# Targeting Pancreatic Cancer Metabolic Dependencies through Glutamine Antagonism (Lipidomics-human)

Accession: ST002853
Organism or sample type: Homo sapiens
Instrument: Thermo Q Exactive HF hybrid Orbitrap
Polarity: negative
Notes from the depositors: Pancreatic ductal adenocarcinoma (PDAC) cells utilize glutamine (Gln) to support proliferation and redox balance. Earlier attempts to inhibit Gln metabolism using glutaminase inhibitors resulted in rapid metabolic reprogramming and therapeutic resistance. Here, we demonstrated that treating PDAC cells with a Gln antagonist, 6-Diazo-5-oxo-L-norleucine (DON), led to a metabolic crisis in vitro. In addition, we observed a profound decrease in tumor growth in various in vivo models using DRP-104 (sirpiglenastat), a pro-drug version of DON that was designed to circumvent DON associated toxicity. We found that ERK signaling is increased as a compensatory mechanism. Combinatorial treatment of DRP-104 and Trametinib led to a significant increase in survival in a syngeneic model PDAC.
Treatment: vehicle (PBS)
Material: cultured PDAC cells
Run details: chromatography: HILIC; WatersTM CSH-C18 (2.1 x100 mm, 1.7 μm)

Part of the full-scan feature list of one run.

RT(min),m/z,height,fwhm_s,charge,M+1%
8.98,77.7654,2.2e4,14,-,-
8.98,545.1480,2.2e4,34,1,29
8.98,157.1220,2.1e4,19,-,-
8.98,197.9913,2.0e4,18,-,-
8.98,121.4905,1.9e4,9,-,-
9.00,195.9947,4.3e4,15,-,-
9.00,114.9358,4.2e4,35,-,-
9.00,121.5126,2.9e4,8,-,-
9.00,137.9531,1.9e4,23,-,-
9.00,190.0392,1.9e4,14,-,-
9.02,116.0928,1.1e5,10,1,5
9.02,121.4683,2.9e4,26,-,-
9.02,121.5133,2.5e4,8,-,-
9.02,75.9934,2.2e4,38,-,-
9.02,105.0370,2.1e4,12,-,-
9.04,94.9958,8.4e4,17,-,-
9.04,90.9855,3.7e4,17,-,-
9.04,76.9808,2.7e4,17,-,-
9.04,122.1082,2.2e4,11,-,-
9.07,105.0376,3.0e4,12,-,-
9.07,253.1158,2.7e4,8,-,-
9.07,114.0765,2.2e4,5,-,-
9.07,109.0391,2.0e4,24,-,-
9.09,208.9920,6.5e4,16,-,-
9.09,114.9349,4.2e4,19,-,-
9.09,164.9387,2.0e4,15,-,-
9.09,286.9691,1.9e4,16,-,-
9.11,94.9631,7.2e4,16,-,-
9.11,132.0551,2.2e4,15,-,-
9.16,251.1003,7.5e4,14,1,11
9.16,222.0431,2.4e4,13,-,-
9.16,121.4692,2.3e4,13,-,-
9.16,212.0222,2.3e4,11,-,-
9.18,541.1410,3.7e4,31,1,22
9.18,77.7425,2.6e4,5,-,-
9.18,94.9912,2.1e4,39,-,-
9.20,76.9563,2.5e4,19,-,-
9.22,188.0231,6.8e4,12,-,-
9.22,172.0457,6.4e4,13,-,-
9.22,165.0182,4.3e4,68,-,-
9.22,253.9947,3.7e4,14,-,-
9.22,77.7432,2.6e4,5,-,-
9.22,228.0154,2.0e4,14,-,-
9.22,283.0673,1.9e4,17,-,-
9.24,78.9656,3.8e4,124,-,-
9.24,193.9792,3.5e4,16,-,-
9.24,77.7661,2.6e4,9,-,-
9.24,288.0197,2.1e4,10,-,-
9.24,212.0381,2.1e4,14,-,-
9.24,117.0739,2.0e4,7,-,-
9.24,100.9320,2.0e4,26,-,-
9.24,154.0353,1.9e4,12,-,-
9.27,94.9962,8.8e4,41,-,-
9.27,125.8986,3.1e4,14,-,-
9.29,112.9846,3.0e4,8,-,-
9.29,195.9762,2.0e4,16,-,-
9.31,76.9567,2.8e4,30,-,-
9.31,121.4913,2.3e4,17,-,-
9.31,76.9901,2.3e4,30,-,-
9.31,77.7436,2.0e4,12,-,-
9.31,91.0053,1.9e4,51,-,-
9.33,114.9364,5.1e4,19,-,-
9.33,107.9329,3.0e4,18,-,-
9.33,77.7424,2.2e4,5,-,-
9.33,155.9452,1.9e4,52,-,-
9.35,94.9956,7.1e4,17,-,-
9.35,90.9853,3.1e4,17,-,-
9.38,146.9646,5.3e4,28,-,-
9.38,90.9542,3.6e4,7,-,-
9.38,121.4697,3.4e4,15,-,-
9.40,117.9273,1.0e5,38,-,-
9.40,121.5117,4.0e4,9,-,-
9.40,121.0281,3.7e4,46,-,-
9.40,121.4680,3.7e4,14,-,-
9.40,77.7652,3.6e4,9,-,-
9.40,174.9541,3.2e4,57,-,-
9.40,77.7428,2.9e4,7,-,-
9.40,114.9328,2.9e4,34,-,-
9.40,190.0446,2.7e4,19,-,-
9.40,77.7770,2.3e4,10,-,-
9.40,76.9807,2.1e4,25,-,-
9.40,77.7319,2.0e4,9,-,-
9.43,94.9627,9.4e4,36,-,-
9.43,173.9565,6.3e4,98,1,14
9.43,242.0401,4.2e4,22,-,-
9.43,151.0596,3.7e4,16,-,-
9.43,119.0490,3.2e4,17,-,-
9.43,121.5130,3.0e4,13,-,-
9.43,192.9103,3.0e4,21,-,-
9.43,121.4475,2.1e4,22,-,-
9.45,195.9049,1.1e5,35,-,-
9.45,265.0431,7.5e4,13,1,11
9.45,121.4702,5.0e4,18,-,-
9.45,77.7661,3.8e4,6,-,-
9.45,246.0503,3.7e4,15,-,-
9.45,301.9947,2.9e4,21,-,-
9.45,391.1531,2.5e4,15,-,-
9.45,399.0854,2.5e4,14,-,-
9.45,77.7322,2.4e4,13,-,-
9.45,77.7774,2.3e4,6,-,-
9.45,118.9321,2.3e4,44,-,-
9.45,121.5361,2.1e4,26,-,-
9.45,243.0608,1.9e4,14,-,-
9.45,77.7436,1.9e4,7,-,-
9.48,170.9961,4.9e4,24,-,-
9.48,77.7671,4.2e4,7,-,-
9.48,119.0486,4.0e4,13,-,-
9.48,169.0973,2.7e4,28,-,-
9.48,121.5369,2.4e4,9,-,-
9.48,194.8552,2.2e4,39,-,-
9.48,181.0247,2.1e4,10,-,-
9.50,99.9243,9.3e4,6,-,-
9.50,163.0389,8.4e4,10,-,-
9.50,393.1483,8.0e4,11,1,11
9.50,121.5148,4.8e4,11,-,-
9.50,143.9140,4.2e4,13,-,-
9.50,77.7441,4.0e4,7,-,-
9.50,119.9419,3.9e4,53,-,-
9.50,90.9547,3.8e4,14,-,-
9.50,364.0576,3.7e4,13,-,-
9.50,121.4932,3.4e4,9,-,-
9.50,259.9898,3.4e4,17,-,-
9.50,292.8902,3.2e4,18,-,-
9.50,77.7778,2.7e4,11,-,-
9.50,261.9865,1.9e4,15,-,-
9.53,189.0896,8.4e4,15,-,-
9.53,290.0870,6.8e4,15,1,10
9.53,93.0331,6.3e4,21,-,-
9.53,212.0748,6.0e4,17,-,-
9.53,217.9903,4.9e4,14,-,-
9.53,190.1395,4.1e4,14,-,-
9.53,117.0178,3.1e4,9,-,-
9.53,121.4482,2.4e4,29,-,-
9.53,276.0150,2.4e4,16,-,-
9.53,116.9494,2.3e4,21,-,-
9.53,121.5373,2.2e4,8,-,-
9.53,421.0684,2.2e4,14,-,-
9.53,405.1028,2.2e4,15,-,-
9.53,236.0008,2.1e4,11,-,-
9.55,272.8822,7.1e4,34,-,-
9.55,75.0076,6.2e4,15,-,-
9.55,220.0455,6.1e4,17,-,-
9.55,316.9797,4.4e4,13,1,17
9.55,121.5135,4.4e4,5,-,-
9.55,121.4692,4.4e4,5,-,-
9.55,220.0063,4.3e4,13,-,-
9.55,238.0062,3.2e4,13,-,-
9.55,334.9902,3.1e4,18,-,-
9.55,77.7425,2.6e4,5,-,-
9.55,194.9534,2.0e4,30,-,-
9.55,155.9462,1.9e4,38,-,-
9.57,180.0229,1.1e5,5,-,-
9.57,77.7664,3.6e4,10,-,-
9.57,116.9502,3.2e4,21,-,-
9.57,76.9809,2.8e4,131,-,-
9.59,135.0573,9.4e4,12,-,-
9.59,114.9363,6.4e4,15,-,-
9.59,121.4717,3.4e4,5,-,-
9.59,260.0383,3.3e4,18,-,-
9.59,77.7676,2.3e4,8,-,-
9.59,77.7441,2.2e4,11,-,-
9.59,194.9547,1.9e4,31,-,-
9.61,121.5153,3.3e4,8,-,-
9.61,75.9934,2.3e4,13,-,-
9.61,91.0363,1.9e4,52,-,-
9.63,173.9566,4.7e4,26,-,-
9.63,172.9980,2.4e4,40,-,-
9.63,121.9388,2.3e4,42,-,-
9.65,283.0773,3.1e4,17,-,-
9.65,77.7658,2.7e4,5,-,-
9.65,378.0966,2.2e4,17,-,-
9.65,196.9024,2.0e4,21,-,-
9.67,116.9047,2.9e4,16,-,-
9.67,76.9568,2.6e4,17,-,-
9.67,121.4918,2.3e4,14,-,-
9.67,172.9166,2.3e4,31,-,-
9.70,137.9522,3.0e4,62,-,-
9.72,232.9822,3.3e4,13,-,-
9.72,101.0229,3.2e4,11,-,-
9.72,116.9496,2.4e4,5,-,-
9.72,152.9942,2.4e4,9,-,-
9.72,121.4941,1.9e4,9,-,-
9.74,96.9258,3.8e4,110,-,-
9.74,267.0239,3.5e4,11,-,-
9.74,121.5179,2.7e4,5,-,-
9.74,77.7454,2.6e4,5,-,-
9.74,190.9175,2.5e4,28,-,-
9.74,77.7676,2.4e4,5,-,-
9.74,282.9890,2.0e4,12,-,-
9.77,305.0437,3.4e4,33,-,-
9.77,149.0439,2.9e4,9,-,-
9.77,121.4728,2.7e4,8,-,-
9.79,77.9684,4.6e4,133,-,-
9.79,244.9744,4.1e4,6,-,-
9.79,210.9446,3.6e4,12,-,-
9.81,114.9365,7.3e4,15,-,-
9.81,170.9963,2.6e4,9,-,-
9.81,137.9530,2.3e4,20,-,-
9.83,148.9603,4.8e4,16,-,-
9.83,77.7443,2.2e4,5,-,-
